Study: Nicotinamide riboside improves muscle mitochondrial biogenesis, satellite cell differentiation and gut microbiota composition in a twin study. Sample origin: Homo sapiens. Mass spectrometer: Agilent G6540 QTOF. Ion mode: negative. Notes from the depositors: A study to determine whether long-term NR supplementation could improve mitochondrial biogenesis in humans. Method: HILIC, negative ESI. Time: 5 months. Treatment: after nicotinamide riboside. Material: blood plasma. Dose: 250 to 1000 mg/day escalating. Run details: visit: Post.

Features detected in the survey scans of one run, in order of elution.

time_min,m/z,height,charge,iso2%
11.80,813.000,1.1e3,-,-
11.80,961.008,9.9e2,-,-
11.80,772.994,9.8e2,-,-
11.80,985.007,9.2e2,-,-
11.81,767.004,1.4e3,-,-
11.81,743.004,1.1e3,-,-
11.82,486.995,1.5e3,-,-
11.82,879.007,1.1e3,-,-
11.82,746.999,1.1e3,-,-
11.82,937.010,9.9e2,-,-
11.83,421.001,1.4e3,-,-
11.83,246.989,1.3e3,-,-
11.84,642.999,1.4e3,-,-
11.84,517.002,1.3e3,-,-
11.85,288.994,1.3e3,-,-
11.85,398.996,1.1e3,-,-
11.85,280.988,1.1e3,-,-
11.86,705.001,1.4e3,-,-
11.86,797.004,1.4e3,-,-
11.86,770.996,1.2e3,-,-
11.87,416.993,1.4e3,-,-
11.87,182.989,1.1e3,-,-
11.87,887.006,1.1e3,-,-
11.87,957.009,1.0e3,-,-
11.89,406.990,1.5e3,-,-
11.89,667.000,1.4e3,-,-
11.89,829.007,1.2e3,-,-
11.89,232.986,9.2e2,-,-
11.90,769.003,1.5e3,-,-
11.90,632.998,1.4e3,-,-
11.90,274.993,1.4e3,-,-
11.90,569.003,1.4e3,-,-
11.90,757.003,1.3e3,-,-
11.90,919.012,1.0e3,-,-
11.90,881.004,1.0e3,-,-
11.91,352.997,1.3e3,-,-
11.91,741.003,1.3e3,-,-
11.91,362.993,1.2e3,-,-
11.91,764.997,1.2e3,-,-
11.91,885.007,1.0e3,-,-
11.92,518.996,1.5e3,-,-
11.92,640.996,1.4e3,-,-
11.92,741.009,1.3e3,-,-
11.93,364.990,1.4e3,-,-
11.93,733.004,1.4e3,-,-
11.93,236.981,1.3e3,-,-
11.93,404.992,1.3e3,-,-
11.93,813.008,1.2e3,-,-
11.93,312.996,1.1e3,-,-
11.93,1073.010,9.4e2,-,-
11.94,258.999,1.4e3,-,-
11.94,304.992,1.1e3,-,-
11.95,370.997,1.4e3,-,-
11.95,246.998,1.1e3,-,-
11.95,945.010,9.3e2,-,-
11.96,278.989,1.3e3,-,-
11.96,839.003,1.3e3,-,-
11.96,254.989,9.9e2,-,-
11.97,849.005,1.4e3,-,-
11.97,717.002,1.3e3,-,-
11.98,494.995,1.4e3,-,-
11.98,652.998,1.4e3,-,-
11.98,841.005,1.3e3,-,-
11.98,935.005,9.6e2,-,-
11.98,889.008,9.3e2,-,-
11.99,496.995,1.5e3,-,-
11.99,310.993,1.1e3,-,-
11.99,290.993,1.1e3,-,-
11.99,895.002,1.0e3,-,-
11.99,119.036,9.4e2,-,-
11.99,224.995,9.4e2,-,-
12.00,280.993,1.4e3,-,-
12.00,671.000,1.1e3,-,-
12.00,923.006,9.6e2,-,-
12.01,480.995,1.4e3,-,-
12.01,732.998,1.3e3,-,-
12.01,806.995,1.1e3,-,-
12.01,248.998,1.1e3,-,-
12.02,460.994,1.4e3,-,-
12.02,799.015,1.1e3,-,-
12.03,320.996,1.5e3,-,-
12.03,576.998,1.5e3,-,-
12.03,608.997,1.2e3,-,-
12.03,252.989,1.0e3,-,-
12.04,316.991,1.4e3,-,-
12.04,416.991,1.4e3,-,-
12.04,284.995,1.3e3,-,-
12.04,775.008,1.1e3,-,-
12.05,618.997,1.4e3,-,-
12.05,753.005,1.3e3,-,-
12.05,291.002,1.2e3,-,-
12.05,812.997,1.1e3,-,-
12.06,534.999,1.4e3,-,-
12.06,905.011,1.2e3,-,-
12.06,330.990,1.1e3,-,-
12.06,857.013,1.0e3,-,-
12.06,931.000,9.6e2,-,-
12.07,691.003,1.4e3,-,-
12.07,736.995,1.1e3,-,-
12.07,921.007,1.0e3,-,-
